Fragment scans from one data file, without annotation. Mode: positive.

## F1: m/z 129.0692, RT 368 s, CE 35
72.045 37
86.098 11
87.005 25
88.076 88
89.061 24
89.072 56
91.055 100
112.077 22
116.064 37
129.070 96

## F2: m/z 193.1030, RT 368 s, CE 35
59.050 13
68.984 4
82.015 5
86.994 9
89.061 4
100.025 15
101.027 2
102.022 4
105.004 8
109.045 35
110.009 13
110.049 3
111.011 2
112.008 3
118.036 6
123.026 3
128.019 100
129.022 18
130.019 22
137.040 4
146.030 22
147.033 5
148.027 5
151.035 8
193.103 8

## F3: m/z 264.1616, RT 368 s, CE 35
70.066 14
72.082 6
84.081 5
109.045 100
110.049 8
123.024 27
123.061 5
124.028 2
125.040 4
137.040 10
140.143 34
141.147 2
193.102 29
194.105 6
207.106 5

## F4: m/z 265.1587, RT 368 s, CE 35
57.071 2
70.066 13
72.082 7
75.024 2
84.082 6
109.045 100
110.049 8
123.024 25
123.060 5
124.028 2
125.040 4
137.040 11
140.143 37
141.147 4
193.102 26
194.107 4
207.105 5

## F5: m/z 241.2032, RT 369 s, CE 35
58.066 100
81.071 28
89.061 7
92.119 8
95.087 14
109.102 8
123.118 35
179.107 10
239.092 16
241.203 51

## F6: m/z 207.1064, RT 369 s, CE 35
84.081 2
84.960 100
102.971 17
120.981 5
125.986 16
143.997 29
162.007 3
167.013 2

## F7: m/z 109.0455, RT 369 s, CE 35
67.055 10
81.071 2
83.030 2
109.045 100

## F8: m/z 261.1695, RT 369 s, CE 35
90.977 100
220.938 7

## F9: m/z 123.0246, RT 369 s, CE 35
56.966 21
70.014 10
79.019 100
80.051 8
81.071 10
83.062 18
88.024 63
89.061 10
95.087 10
96.046 9
97.030 10
106.066 71
123.026 36

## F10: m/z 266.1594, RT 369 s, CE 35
70.066 6
72.082 3
84.082 3
109.045 45
110.048 7
123.024 12
123.062 3
137.040 5
140.143 18
141.147 4
193.102 12
194.108 3
207.109 2
264.137 4
264.150 5
264.176 100

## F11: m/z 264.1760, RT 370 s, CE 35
57.071 1
70.066 9
72.082 5
84.082 4
109.045 69
110.049 6
123.025 18
123.062 3
124.028 2
125.015 6
125.041 2
126.128 2
137.040 7
140.143 27
141.148 3
193.103 14
194.107 2
195.057 2
207.106 3
264.176 100

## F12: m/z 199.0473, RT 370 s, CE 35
74.097 100
90.978 24
100.076 33
106.992 23
125.004 29
128.951 17
158.003 25
158.155 5
176.016 9

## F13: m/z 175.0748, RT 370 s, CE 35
91.055 29
107.050 5
115.056 8
117.071 4
119.087 7
125.004 8
132.059 9
147.081 39
148.085 6
160.054 9
173.079 46
175.075 100

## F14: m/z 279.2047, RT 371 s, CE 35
72.081 16
73.085 6
114.128 100
115.131 71
116.135 5
175.075 3
176.079 5
277.199 20

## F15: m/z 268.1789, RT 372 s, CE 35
59.050 5
90.978 14
98.985 100
126.130 23
190.101 5

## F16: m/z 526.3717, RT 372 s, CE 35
100.113 87
114.093 38
182.157 52
209.168 30
210.149 100
517.371 17
526.372 88

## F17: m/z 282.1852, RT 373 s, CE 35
84.960 36
91.056 23
129.070 40
234.965 24
282.185 100

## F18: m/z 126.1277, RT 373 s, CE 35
81.071 13
84.961 21
89.040 4
106.067 9
124.041 5
124.078 11
124.089 47
126.128 100

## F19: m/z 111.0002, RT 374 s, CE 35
110.060 93
111.057 36
111.092 100

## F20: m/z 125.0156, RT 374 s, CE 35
81.071 4
84.961 19
106.066 22
123.057 5
123.093 25
123.101 12
125.016 100

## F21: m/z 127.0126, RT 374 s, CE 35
81.071 29
84.961 32
125.016 100
127.013 83

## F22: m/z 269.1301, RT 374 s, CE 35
70.066 15
72.082 8
84.082 9
90.978 3
98.985 23
125.016 12
126.019 10
126.128 50
127.013 100
127.132 8
128.017 7
140.992 22
155.008 9
195.060 2
196.063 4
197.054 30
198.060 5
225.075 3
267.134 31
269.131 37

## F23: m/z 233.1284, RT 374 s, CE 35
101.061 20
111.045 7
152.948 29
155.071 13
160.076 100
161.081 8
170.958 41
173.084 16
217.107 30
233.132 7

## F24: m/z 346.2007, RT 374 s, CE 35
71.050 10
126.129 47
346.202 100

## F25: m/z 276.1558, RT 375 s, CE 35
276.157 100

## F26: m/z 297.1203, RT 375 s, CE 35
84.961 10
158.929 6
176.941 11
204.935 11
232.929 32
250.938 30
297.121 100

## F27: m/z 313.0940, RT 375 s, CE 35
313.100 100

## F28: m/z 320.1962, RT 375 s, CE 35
160.076 100
233.129 41
275.141 10

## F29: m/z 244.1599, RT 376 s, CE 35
148.058 37
184.106 36
190.103 90
191.089 17
193.111 49
202.116 30
214.134 41
223.137 100
244.160 90

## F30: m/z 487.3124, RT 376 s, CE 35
72.082 17
114.128 55
190.103 100
191.090 20
219.145 12
232.150 48
487.313 84
